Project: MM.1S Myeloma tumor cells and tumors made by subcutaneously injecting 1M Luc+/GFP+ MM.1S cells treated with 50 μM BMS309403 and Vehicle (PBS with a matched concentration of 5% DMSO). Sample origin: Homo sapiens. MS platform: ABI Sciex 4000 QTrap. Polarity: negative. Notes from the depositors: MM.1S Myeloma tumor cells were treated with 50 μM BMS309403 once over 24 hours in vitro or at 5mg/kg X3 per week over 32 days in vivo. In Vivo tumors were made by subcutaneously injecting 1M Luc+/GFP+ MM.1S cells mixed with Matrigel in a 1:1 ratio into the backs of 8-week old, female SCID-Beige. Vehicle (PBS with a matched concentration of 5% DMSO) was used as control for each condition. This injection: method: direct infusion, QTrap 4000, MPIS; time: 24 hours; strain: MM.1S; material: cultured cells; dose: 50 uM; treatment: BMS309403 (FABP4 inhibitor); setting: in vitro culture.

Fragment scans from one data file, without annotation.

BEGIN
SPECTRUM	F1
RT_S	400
ProductMz,Rel. Int.
492.3333,40
597.0000,40
611.4000,40
672.6000,40
706.4000,40
720.4000,40
720.8000,40
757.2000,40
757.6000,40
758.6000,60
762.6000,60
776.8000,40
795.4000,40
802.8000,60
803.0000,20
808.4000,60
808.8000,60
818.6000,40
831.0000,60
831.2000,40
832.7200,60
833.0000,100
833.2000,40
834.0000,20
834.8000,60
835.0000,20
837.0000,20
838.0000,20
843.8000,20
844.6000,20
846.6000,20
851.0000,40
858.7333,80
859.0000,80
859.2800,60
859.8000,40
END

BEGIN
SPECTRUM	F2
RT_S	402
ProductMz,Rel. Int.
462.0000,25
494.6000,25
497.6000,25
519.2000,75
519.6000,50
531.0000,50
567.2000,25
580.4000,25
581.4000,25
583.4000,25
595.4000,50
596.4000,50
597.2000,25
597.8000,75
598.8000,25
623.7333,50
624.0000,50
653.4000,50
670.4000,50
759.2000,25
789.6000,100
807.0000,75
808.0000,50
817.4000,25
825.0000,50
835.0000,50
836.6000,50
837.6667,50
838.4000,50
839.6000,25
840.0000,25
846.8000,50
875.4000,50
875.6000,75
884.6000,50
886.0000,75
END

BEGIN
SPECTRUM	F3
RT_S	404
ProductMz,Rel. Int.
433.8000,25
531.0000,25
733.8000,25
747.8000,25
748.7000,25
749.0000,25
751.0000,25
762.8000,25
764.4000,100
766.4000,75
800.8000,25
810.6000,50
812.8000,50
815.0000,50
815.8000,25
816.8000,25
819.6000,25
822.8000,50
825.2000,25
833.0000,25
836.8000,50
838.7000,25
842.6000,75
850.6000,50
851.4000,25
864.6000,25
865.0000,25
865.6000,25
866.8000,25
867.2000,25
869.6000,50
879.8000,25
892.4000,25
END

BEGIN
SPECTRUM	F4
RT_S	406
ProductMz,Rel. Int.
722.4000,26
722.7180,31
723.0000,22
748.7209,35
749.0000,16
750.3312,28
750.7020,34
751.0000,31
751.6957,16
752.0000,15
764.4000,18
764.6889,27
765.0000,18
766.4000,66
766.7035,100
767.0000,64
767.2000,39
767.6959,34
825.8000,16
827.0000,16
840.4000,27
840.6929,41
841.0000,23
841.2737,16
841.6706,15
842.7231,22
844.7000,18
845.2000,15
852.8000,20
853.0000,26
866.7037,38
867.0000,34
867.2000,18
868.2589,16
868.6889,34
869.0000,26
END

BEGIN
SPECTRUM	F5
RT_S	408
ProductMz,Rel. Int.
724.4000,21
740.4000,36
740.7200,21
752.4000,29
752.8000,21
764.2000,21
764.8000,21
766.4000,29
766.7400,50
768.3333,43
768.7167,100
769.0000,57
769.7000,29
771.2000,21
788.6000,14
803.2000,14
812.6667,14
818.7000,21
819.8000,14
826.6800,21
832.6000,21
842.7200,43
843.0000,71
844.0000,36
844.8000,36
845.0000,57
845.4000,29
847.6000,21
856.0000,21
868.7333,29
869.0000,43
869.6000,21
870.2000,21
870.6000,29
871.0000,21
874.0000,21
END

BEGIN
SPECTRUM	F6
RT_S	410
ProductMz,Rel. Int.
726.3333,22
741.4000,11
742.6000,33
743.0000,11
743.6000,11
751.4000,11
755.2000,44
768.4000,22
768.7143,44
769.0000,33
769.7333,22
770.7385,100
771.0000,22
773.6572,56
774.0000,22
806.4000,11
820.6000,11
821.0000,22
821.2000,22
822.6000,22
829.0000,11
831.4000,11
831.6000,22
834.8000,22
836.6000,11
842.8000,11
844.8000,33
845.0000,44
845.2000,11
845.7000,11
846.4000,22
848.0000,22
850.4000,33
870.7333,22
871.6000,22
872.8000,22
END

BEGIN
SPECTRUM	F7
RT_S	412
ProductMz,Rel. Int.
744.3333,12
770.7250,31
771.0000,12
771.2000,38
773.6000,12
775.7263,75
776.0000,100
776.3167,44
776.7333,12
792.6667,12
796.6000,19
798.6667,12
802.0000,12
814.8000,12
817.0000,38
818.0000,12
819.8000,12
820.7333,12
822.7200,19
823.2000,12
828.6000,12
830.8000,12
832.8000,12
845.2000,19
846.0000,12
846.4000,12
846.6800,19
847.0000,38
847.2000,44
848.0000,31
848.6000,19
851.0000,12
870.8000,19
872.8000,31
873.0000,19
874.8000,12
END

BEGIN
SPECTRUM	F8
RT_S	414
ProductMz,Rel. Int.
537.8000,25
569.8000,25
605.8000,25
611.2000,50
611.8000,100
638.0000,50
683.0000,25
684.2000,50
719.4000,25
749.0000,25
763.4000,25
772.6000,25
773.0000,50
777.0000,25
777.6000,25
778.6000,25
794.4000,25
794.6000,25
798.6000,25
821.0000,25
826.8000,50
831.8000,25
847.4000,25
862.8000,25
864.8000,25
875.8000,25
895.2000,25
END

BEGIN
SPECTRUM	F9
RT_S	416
ProductMz,Rel. Int.
746.7200,21
762.6000,21
772.7000,29
773.0000,21
774.7177,71
776.8000,21
788.4000,21
788.6000,57
789.0000,43
790.3167,50
790.6667,100
791.0000,29
791.4000,21
791.6000,21
828.8000,14
832.4000,14
832.6000,14
833.0000,29
834.8000,14
836.0000,14
840.8000,14
843.8000,21
848.7000,21
856.8000,21
857.6000,29
864.4000,29
864.6667,43
865.0000,43
868.7200,21
870.8000,21
876.8000,36
890.7333,57
891.0000,21
891.2800,21
892.8000,29
893.2000,29
END

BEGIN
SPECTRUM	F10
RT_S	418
ProductMz,Rel. Int.
748.3167,33
748.7000,43
749.0000,62
749.6000,29
762.8000,24
774.4000,29
774.7200,57
775.0000,38
775.7111,24
776.0000,24
776.3428,24
776.7161,86
777.0000,52
777.6667,38
778.8000,33
779.0000,33
790.4000,62
790.8000,71
791.0000,24
792.0000,43
792.4000,52
792.6976,100
793.0000,62
793.7143,38
806.4000,24
830.6000,29
842.8000,33
843.0000,33
850.6727,33
851.0000,29
866.4000,29
866.7200,57
867.0000,33
868.0000,29
878.7429,24
892.8000,57
END

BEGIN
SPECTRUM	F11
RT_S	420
ProductMz,Rel. Int.
750.4000,36
750.7125,64
751.0000,86
751.2800,21
751.8000,43
766.8000,29
768.0000,21
776.8000,43
778.3000,21
778.6833,50
779.0000,100
779.2000,21
780.0000,29
780.4000,29
780.8000,36
781.0000,21
787.6000,29
792.4000,29
792.7167,50
793.0000,43
794.0000,36
794.4000,50
794.7131,93
795.0000,93
795.6909,43
796.4000,36
808.8000,29
814.6000,29
821.8000,29
852.8000,29
868.6000,29
869.6000,64
870.0000,29
873.7429,36
875.4000,50
894.8000,43
END

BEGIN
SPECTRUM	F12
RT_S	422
ProductMz,Rel. Int.
679.6000,20
752.2000,40
753.8000,20
768.6000,20
769.8000,20
778.8000,100
779.0000,20
780.4000,20
780.8000,20
781.4000,20
782.0000,20
793.2000,20
794.4000,20
794.7000,20
795.0000,20
797.0000,40
797.8000,40
799.8000,40
801.2000,20
833.6000,20
841.0000,20
847.0000,20
847.2000,20
850.8000,20
858.6000,40
860.8000,20
870.8000,20
872.2000,20
883.0000,40
897.8000,20
898.0000,20
END
